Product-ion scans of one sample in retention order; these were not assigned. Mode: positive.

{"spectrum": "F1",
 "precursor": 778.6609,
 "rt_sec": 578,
 "ms2": [[760.581,100],[758.569,95],[769.629,79],[184.072,18],[778.658,18],[743.621,17],[761.633,6],[491.338,4],[731.589,2]]}

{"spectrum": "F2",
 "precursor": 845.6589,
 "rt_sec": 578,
 "ms2": [[840.705,100],[845.661,77],[786.596,71],[782.564,29],[758.567,17],[543.438,13],[599.500,13],[760.583,12],[545.457,11],[823.679,9],[597.481,6],[769.628,6],[184.072,5],[519.442,5],[573.486,4],[595.474,4],[569.455,3],[547.466,3]]}

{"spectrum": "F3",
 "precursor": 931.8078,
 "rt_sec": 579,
 "ms2": [[845.661,100],[884.732,97],[931.801,76],[840.704,60],[573.485,48],[786.599,39],[575.502,38],[782.566,15],[758.567,15],[867.705,13],[599.503,8],[59.062,6],[543.438,6],[545.456,5],[823.683,5],[597.486,5],[601.516,5],[760.584,5]]}

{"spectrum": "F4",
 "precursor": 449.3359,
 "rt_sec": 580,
 "ms2": [[413.265,100],[59.062,69],[149.022,12],[301.137,9],[189.015,2]]}

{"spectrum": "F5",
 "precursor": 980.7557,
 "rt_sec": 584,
 "ms2": [[897.688,100],[916.730,64],[920.760,60],[963.723,56],[980.747,21],[892.729,15],[291.231,6],[655.489,6],[603.532,5],[597.482,5],[617.509,4],[885.783,4],[899.766,4],[595.464,3],[601.511,3],[875.696,3],[571.466,3],[621.493,3]]}

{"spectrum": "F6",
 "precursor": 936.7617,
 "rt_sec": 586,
 "ms2": [[936.766,100],[860.725,65],[625.518,47],[549.487,35],[857.724,31],[847.678,20],[854.717,12],[551.502,10],[919.735,10],[843.707,8],[615.497,6],[623.500,4],[577.518,4],[339.288,4],[601.517,3],[627.531,2],[575.503,2],[587.470,2]]}

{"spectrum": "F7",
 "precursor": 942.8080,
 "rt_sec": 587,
 "ms2": [[936.764,100],[625.517,55],[597.486,39],[623.501,35],[621.485,32],[860.730,23],[925.720,22],[907.772,19],[645.486,14],[647.501,13],[919.734,12],[857.724,11],[605.548,9],[847.677,9],[549.487,9],[337.274,8],[860.681,7],[854.712,5]]}

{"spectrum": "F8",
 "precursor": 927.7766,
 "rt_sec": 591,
 "ms2": [[918.750,100],[927.770,23],[599.499,19],[597.483,19],[621.486,12],[901.724,10],[623.501,7],[573.486,4],[337.273,3]]}

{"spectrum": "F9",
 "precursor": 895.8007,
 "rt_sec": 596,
 "ms2": [[598.489,100],[878.729,97],[600.504,83],[597.486,54],[599.502,42],[888.783,25],[596.473,14],[862.729,9],[860.717,8],[601.518,8],[577.517,8],[595.469,7],[861.694,6],[574.489,6],[602.520,6],[892.875,6],[575.503,5],[261.221,5]]}

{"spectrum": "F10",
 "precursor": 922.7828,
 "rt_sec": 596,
 "ms2": [[922.779,100],[895.754,70],[598.489,53],[600.504,43],[597.484,26],[878.727,25],[599.500,22],[596.471,6],[860.713,4],[595.471,3],[574.488,3],[602.518,3],[624.504,2],[601.512,2],[261.221,2],[337.273,2],[573.483,1]]}

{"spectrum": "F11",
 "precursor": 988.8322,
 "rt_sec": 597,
 "ms2": [[946.772,100],[964.824,93],[944.764,54],[978.843,35],[988.824,27],[599.499,15],[647.503,8],[929.736,6],[601.505,5],[922.773,5],[600.505,5],[597.485,5],[927.740,4],[88.112,4],[978.666,4],[623.500,3],[649.508,3],[943.790,3]]}

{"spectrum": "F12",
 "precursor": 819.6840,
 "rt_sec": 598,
 "ms2": [[522.459,100],[574.490,65],[548.474,60],[546.459,57],[521.456,55],[576.506,39],[520.443,34],[602.521,32],[547.471,28],[802.697,28],[545.455,27],[573.487,25],[519.440,20],[524.473,19],[575.501,16],[601.517,10],[523.470,10],[550.488,10]]}

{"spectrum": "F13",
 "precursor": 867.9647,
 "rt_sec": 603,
 "ms2": [[863.688,100],[685.554,22],[197.079,14],[552.512,5],[551.508,4],[317.207,3],[576.502,3],[846.749,3],[762.582,3],[552.493,3],[578.526,2],[685.614,2],[369.351,2]]}

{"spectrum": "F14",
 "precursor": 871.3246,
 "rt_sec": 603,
 "ms2": [[573.485,100],[574.488,88],[854.727,78],[600.504,57],[575.501,56],[599.501,53],[576.504,52],[598.490,50],[597.486,48],[853.725,17],[572.474,16],[571.470,14],[836.718,10],[602.520,8],[863.692,8],[601.517,6],[261.221,6],[868.959,5]]}

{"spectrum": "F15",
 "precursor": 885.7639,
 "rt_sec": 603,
 "ms2": [[875.706,100],[885.760,33],[880.717,31],[197.080,8],[863.685,6],[59.062,4]]}

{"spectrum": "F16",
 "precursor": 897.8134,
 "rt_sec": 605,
 "ms2": [[880.739,100],[600.502,82],[599.498,65],[598.487,48],[602.518,47],[601.516,32],[597.484,31],[862.732,13],[894.894,7],[261.220,5],[263.236,5],[832.736,4],[337.272,4],[891.680,3],[262.224,2],[604.533,2],[264.239,2],[339.289,2]]}

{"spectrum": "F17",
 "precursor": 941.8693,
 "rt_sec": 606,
 "ms2": [[901.722,100],[911.774,48],[88.113,47],[629.548,5],[89.117,5],[603.532,2]]}

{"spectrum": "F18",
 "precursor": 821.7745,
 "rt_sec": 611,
 "ms2": [[548.475,100],[576.507,87],[524.475,79],[547.472,46],[523.472,43],[550.491,35],[522.460,34],[575.503,33],[521.456,18],[549.487,16],[578.521,11],[604.537,6],[804.714,5],[577.518,4],[819.104,4],[263.236,2]]}

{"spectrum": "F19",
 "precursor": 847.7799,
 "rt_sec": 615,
 "ms2": [[574.490,100],[550.490,92],[576.505,82],[549.487,48],[573.487,45],[548.475,42],[602.521,37],[575.502,36],[830.730,25],[547.470,23],[552.505,16],[601.517,14],[551.501,9],[578.520,6],[812.718,5],[845.036,4],[604.535,3],[263.236,3]]}

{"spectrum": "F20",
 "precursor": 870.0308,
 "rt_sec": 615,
 "ms2": [[847.755,100],[574.489,82],[550.489,74],[576.504,66],[549.485,40],[573.484,36],[548.472,34],[602.518,34],[575.500,30],[547.467,19],[552.505,14],[601.515,12],[830.723,10],[551.499,8],[578.519,5],[812.721,4],[577.519,3],[313.272,2]]}

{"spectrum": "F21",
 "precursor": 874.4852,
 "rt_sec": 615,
 "ms2": [[576.504,100],[577.507,82],[600.505,75],[601.508,69],[857.747,69],[575.499,61],[574.490,29],[599.502,25],[602.521,18],[603.524,17],[578.520,13],[579.523,11],[573.486,10],[856.745,9],[839.737,7],[871.971,5],[847.755,5],[263.236,4]]}

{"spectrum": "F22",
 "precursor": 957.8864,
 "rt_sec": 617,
 "ms2": [[942.845,100],[102.128,23],[103.132,3]]}

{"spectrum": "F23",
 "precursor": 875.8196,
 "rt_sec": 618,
 "ms2": [[577.508,100],[576.503,97],[578.513,94],[602.515,85],[601.509,67],[575.497,62],[858.750,61],[834.749,43],[600.504,24],[604.528,19],[603.523,19],[561.484,14],[537.484,13],[579.521,12],[574.487,11],[580.523,8],[840.738,7],[872.969,6]]}

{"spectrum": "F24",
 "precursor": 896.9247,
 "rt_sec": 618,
 "ms2": [[575.501,100],[875.777,55],[623.500,41],[577.513,36],[879.738,32],[551.501,30],[599.500,29],[601.511,18],[576.504,17],[578.513,17],[602.514,16],[597.485,10],[549.483,9],[858.750,8],[313.272,8],[287.236,8],[625.516,5],[269.225,5]]}

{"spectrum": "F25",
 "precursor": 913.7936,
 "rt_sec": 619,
 "ms2": [[913.793,100],[910.781,32],[903.737,29],[59.063,10],[892.843,6],[589.515,6],[893.756,2],[613.517,2],[623.499,1],[612.606,1],[611.501,1],[895.867,1],[591.529,1],[625.514,1],[563.502,1],[609.860,1],[615.531,1],[630.617,1]]}

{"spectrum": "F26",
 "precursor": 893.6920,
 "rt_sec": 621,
 "ms2": [[860.769,100],[563.502,66],[561.486,48],[601.517,47],[587.500,32],[575.500,28],[893.689,26],[88.113,26],[589.516,9],[843.739,7],[577.517,7],[578.521,6],[603.533,6],[573.486,6],[89.116,3]]}

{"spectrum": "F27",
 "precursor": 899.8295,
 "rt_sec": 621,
 "ms2": [[602.518,100],[882.757,90],[600.503,89],[601.515,70],[599.500,56],[604.535,28],[578.520,18],[626.520,15],[603.534,15],[576.505,11],[577.517,10],[864.749,10],[896.901,7],[575.501,6],[625.517,6],[598.488,6],[339.288,4],[263.236,4]]}

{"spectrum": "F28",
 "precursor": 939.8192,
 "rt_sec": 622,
 "ms2": [[939.811,100],[602.520,75],[600.505,56],[601.517,40],[599.501,29],[899.786,18],[882.759,17],[604.537,13],[59.062,11],[578.521,8],[626.520,8],[603.532,6],[576.504,6],[577.516,5],[575.502,3],[625.518,3],[864.754,3],[598.487,3]]}

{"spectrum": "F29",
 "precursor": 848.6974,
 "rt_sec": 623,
 "ms2": [[549.483,100],[575.499,88],[551.499,67],[577.513,62],[603.531,38],[831.740,12],[577.068,7],[846.050,6],[313.273,4],[239.236,4],[263.236,4],[265.252,3],[576.507,3],[573.664,3],[547.470,3],[813.727,2],[576.721,2],[237.220,2]]}

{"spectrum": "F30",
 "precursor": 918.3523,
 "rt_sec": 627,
 "ms2": [[918.345,100],[613.888,90],[614.896,32],[612.883,31],[615.510,4],[615.893,4],[611.920,4],[915.404,3],[879.736,2]]}

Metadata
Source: Homo sapiens
Material: plasma
Study: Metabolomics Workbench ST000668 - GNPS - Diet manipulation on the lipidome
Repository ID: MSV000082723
